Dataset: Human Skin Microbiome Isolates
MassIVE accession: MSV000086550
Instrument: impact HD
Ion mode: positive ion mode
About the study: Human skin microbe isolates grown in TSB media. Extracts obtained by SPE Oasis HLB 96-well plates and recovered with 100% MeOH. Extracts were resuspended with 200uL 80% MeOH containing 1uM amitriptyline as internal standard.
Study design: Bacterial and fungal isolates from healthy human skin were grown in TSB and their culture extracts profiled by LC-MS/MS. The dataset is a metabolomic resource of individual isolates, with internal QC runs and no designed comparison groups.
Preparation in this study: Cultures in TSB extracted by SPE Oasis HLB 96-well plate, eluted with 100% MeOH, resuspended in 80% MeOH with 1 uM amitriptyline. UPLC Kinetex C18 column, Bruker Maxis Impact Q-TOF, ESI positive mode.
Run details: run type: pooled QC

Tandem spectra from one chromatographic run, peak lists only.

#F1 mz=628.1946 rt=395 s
msms = [(223.0485, 539), (224.0496, 121), (225.0286, 333), (266.9866, 128), (281.0393, 144), (284.9982, 455), (285.9984, 131), (299.0511, 564), (300.0519, 166), (355.0618, 999), (356.0620, 417), (357.0599, 220), (359.0201, 278), (371.0928, 165)]

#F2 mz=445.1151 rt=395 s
msms = [(73.0183, 371), (91.0308, 164), (147.0452, 317), (149.0238, 723), (167.0366, 706), (225.0278, 778), (299.0489, 164), (324.9778, 193), (341.0091, 304), (342.0081, 164), (342.9879, 390), (359.0198, 999), (360.0222, 355), (361.0182, 223)]

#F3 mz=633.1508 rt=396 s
msms = [(223.0484, 41), (224.0508, 19), (225.0311, 30), (284.9985, 36), (286.9960, 32), (299.0520, 39), (300.0522, 24), (301.0507, 38), (355.0609, 39), (356.0623, 36), (357.0594, 69), (358.0590, 20), (361.0188, 22), (633.1500, 999)]

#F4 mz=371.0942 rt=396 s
msms = [(73.0187, 214), (167.0366, 104), (266.9865, 380), (267.9880, 106), (268.9683, 330), (269.9671, 107), (281.0393, 118), (283.0182, 115), (284.9981, 999), (285.9972, 221), (286.9955, 118), (299.0508, 406), (300.0500, 130), (368.4182, 102)]

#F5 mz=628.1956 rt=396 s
msms = [(223.0487, 477), (224.0497, 122), (225.0283, 326), (266.9867, 112), (281.0395, 148), (284.9982, 459), (285.9984, 133), (299.0510, 526), (300.0524, 155), (355.0614, 999), (356.0617, 361), (357.0599, 182), (359.0194, 235), (371.0946, 143)]

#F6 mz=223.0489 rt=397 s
msms = [(73.0176, 68), (151.0028, 99), (155.9627, 48), (169.0165, 125), (190.9843, 692), (191.9843, 89), (194.9809, 59), (196.9577, 51), (207.0158, 579), (208.9961, 999), (209.9982, 180), (210.9931, 116)]

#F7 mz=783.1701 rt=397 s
msms = [(123.0182, 10), (149.0237, 7), (184.0539, 10), (223.0474, 15), (256.9507, 8), (300.0500, 13), (301.0498, 9), (355.0639, 19), (356.0608, 16), (357.0569, 19), (361.0166, 10), (781.4196, 11), (781.4935, 9), (783.1707, 999)]

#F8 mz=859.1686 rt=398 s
msms = [(274.9592, 47), (285.2306, 20), (299.2457, 39), (359.0261, 20), (559.1990, 45), (573.2188, 59), (857.4631, 18), (859.1686, 999)]

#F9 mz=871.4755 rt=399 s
msms = [(95.0609, 28), (176.9741, 32), (256.9457, 111), (274.9570, 848), (299.2480, 999), (300.2511, 244), (301.2562, 43), (348.9978, 42), (401.1994, 31), (555.2094, 71), (573.2179, 958), (574.2222, 168), (575.2346, 44), (871.4694, 184)]

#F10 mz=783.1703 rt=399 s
msms = [(223.0498, 19), (281.0387, 6), (284.9956, 10), (299.0518, 14), (300.0534, 13), (301.0505, 8), (355.0623, 13), (356.0609, 14), (357.0578, 13), (358.0596, 7), (360.0140, 6), (781.1931, 8), (781.5113, 6), (783.1699, 999)]

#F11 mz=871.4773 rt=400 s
msms = [(256.9444, 102), (274.9578, 699), (275.9559, 31), (276.9604, 38), (299.2475, 999), (300.2511, 278), (301.2488, 29), (348.9989, 90), (555.2057, 56), (573.2185, 979), (574.2207, 209), (575.2192, 37), (787.1450, 25), (871.4780, 195)]

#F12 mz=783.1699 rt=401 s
msms = [(223.0478, 8), (299.0565, 8), (300.0527, 12), (301.0512, 10), (355.0604, 17), (356.0619, 12), (357.0636, 10), (358.0634, 5), (359.0176, 5), (361.0168, 7), (431.0894, 5), (781.2010, 19), (781.4919, 6), (783.1694, 999)]

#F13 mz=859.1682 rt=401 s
msms = [(274.9555, 49), (285.2292, 37), (299.2440, 14), (355.0651, 13), (379.1686, 12), (559.2078, 14), (574.2171, 12), (634.1585, 12), (855.4901, 17), (857.1823, 27), (859.1696, 999)]

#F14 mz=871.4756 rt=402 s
msms = [(167.0370, 42), (194.9841, 40), (256.9469, 111), (274.9568, 911), (299.2477, 999), (300.2503, 306), (301.2545, 49), (348.9940, 51), (493.2503, 29), (555.2073, 45), (573.2181, 921), (574.2184, 323), (575.2224, 60), (871.4688, 163)]

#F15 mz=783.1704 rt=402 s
msms = [(198.9565, 6), (223.0500, 8), (225.0273, 8), (284.9978, 6), (299.0521, 13), (301.0586, 6), (343.0057, 7), (355.0620, 8), (356.0606, 10), (357.0607, 6), (393.2911, 6), (413.2609, 6), (781.2028, 30), (783.1695, 999)]

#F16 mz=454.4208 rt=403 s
msms = [(121.0790, 108), (138.1061, 618), (139.1107, 95), (166.1024, 548), (167.1042, 68), (184.1149, 526), (268.2885, 246), (270.3033, 999), (271.3061, 303), (408.4151, 227), (409.4182, 119), (413.2686, 68), (436.4110, 206), (437.4087, 68)]

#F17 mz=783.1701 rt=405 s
msms = [(124.0645, 35), (198.9595, 36), (393.2920, 144), (394.2965, 47), (413.2610, 81), (498.3942, 30), (580.6920, 29), (779.5483, 35), (781.1967, 150), (781.4361, 27), (781.5125, 30), (783.1730, 999)]

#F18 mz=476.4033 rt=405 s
msms = [(251.0342, 123), (307.0981, 111), (321.1597, 20), (363.1661, 60), (364.1626, 28), (473.3484, 21), (474.3897, 34), (476.4039, 999)]

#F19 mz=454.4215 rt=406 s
msms = [(85.0744, 81), (121.0767, 90), (138.1064, 716), (139.1091, 50), (166.1028, 635), (167.1040, 70), (184.1149, 604), (185.1190, 89), (268.2863, 256), (270.3026, 999), (271.3065, 294), (408.4139, 264), (409.4192, 120), (436.4083, 210)]

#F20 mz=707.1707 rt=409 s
msms = [(223.0482, 15), (225.0460, 11), (285.0002, 10), (299.0497, 14), (301.0495, 14), (355.0623, 25), (356.0619, 18), (357.0597, 30), (358.0590, 8), (359.0191, 11), (360.0197, 13), (361.0190, 14), (373.0910, 8), (707.1703, 999)]

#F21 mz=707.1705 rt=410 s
msms = [(223.0488, 22), (284.9973, 16), (286.9955, 12), (299.0519, 21), (300.0506, 15), (301.0484, 19), (355.0612, 28), (356.0620, 24), (357.0595, 46), (358.0606, 13), (359.0195, 16), (360.0203, 13), (361.0188, 21), (707.1701, 999)]

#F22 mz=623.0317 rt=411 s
msms = [(289.9318, 71), (331.9457, 139), (351.9525, 104), (353.9487, 58), (393.9642, 250), (413.9701, 163), (415.9663, 142), (455.9819, 241), (475.9899, 231), (477.9861, 392), (540.0040, 999), (541.0058, 99), (558.0144, 350), (623.0318, 767)]

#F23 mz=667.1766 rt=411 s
msms = [(73.0184, 120), (149.0243, 210), (167.0362, 223), (221.0691, 127), (225.0276, 292), (239.0804, 258), (284.9977, 226), (299.0502, 203), (341.0085, 294), (355.0616, 282), (359.0204, 999), (360.0216, 351), (361.0192, 180), (429.0815, 193)]

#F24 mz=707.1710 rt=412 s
msms = [(223.0489, 27), (225.0307, 15), (284.9985, 17), (286.9962, 16), (299.0517, 28), (300.0522, 16), (301.0486, 21), (355.0619, 37), (356.0622, 28), (357.0599, 48), (359.0206, 19), (360.0213, 15), (361.0185, 22), (707.1700, 999)]

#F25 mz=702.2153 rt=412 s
msms = [(223.0486, 428), (225.0285, 235), (281.0399, 129), (284.9983, 350), (299.0514, 531), (300.0524, 134), (341.0085, 138), (355.0619, 999), (356.0625, 360), (357.0593, 201), (359.0207, 464), (360.0211, 144), (371.0940, 207), (429.0835, 218)]

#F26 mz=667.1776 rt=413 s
msms = [(73.0182, 109), (149.0242, 202), (167.0366, 215), (225.0278, 263), (239.0810, 242), (284.9978, 211), (299.0506, 174), (341.0089, 280), (342.0092, 103), (355.0610, 240), (359.0199, 999), (360.0210, 319), (361.0180, 207), (429.0827, 189)]

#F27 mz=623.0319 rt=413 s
msms = [(289.9321, 82), (331.9446, 105), (351.9512, 99), (393.9650, 214), (413.9710, 148), (415.9682, 138), (455.9821, 225), (457.9791, 66), (475.9896, 206), (477.9865, 373), (540.0032, 999), (541.0060, 105), (558.0136, 326), (623.0314, 894)]

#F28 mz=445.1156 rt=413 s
msms = [(73.0181, 319), (147.0453, 199), (149.0244, 572), (167.0365, 667), (223.0468, 123), (225.0284, 664), (226.0297, 128), (324.9788, 188), (341.0100, 263), (342.9886, 214), (343.9887, 144), (359.0194, 999), (360.0222, 311), (361.0203, 187)]

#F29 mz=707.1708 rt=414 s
msms = [(223.0480, 24), (225.0311, 14), (284.9988, 19), (286.9958, 13), (299.0517, 28), (300.0521, 17), (301.0486, 20), (355.0619, 36), (356.0628, 30), (357.0601, 47), (359.0202, 19), (360.0201, 14), (361.0188, 20), (707.1702, 999)]

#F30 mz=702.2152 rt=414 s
msms = [(223.0484, 420), (225.0286, 191), (281.0396, 131), (284.9983, 343), (299.0510, 500), (300.0523, 141), (341.0089, 146), (355.0617, 999), (356.0623, 348), (357.0602, 202), (359.0206, 452), (360.0211, 151), (371.0933, 204), (429.0824, 195)]
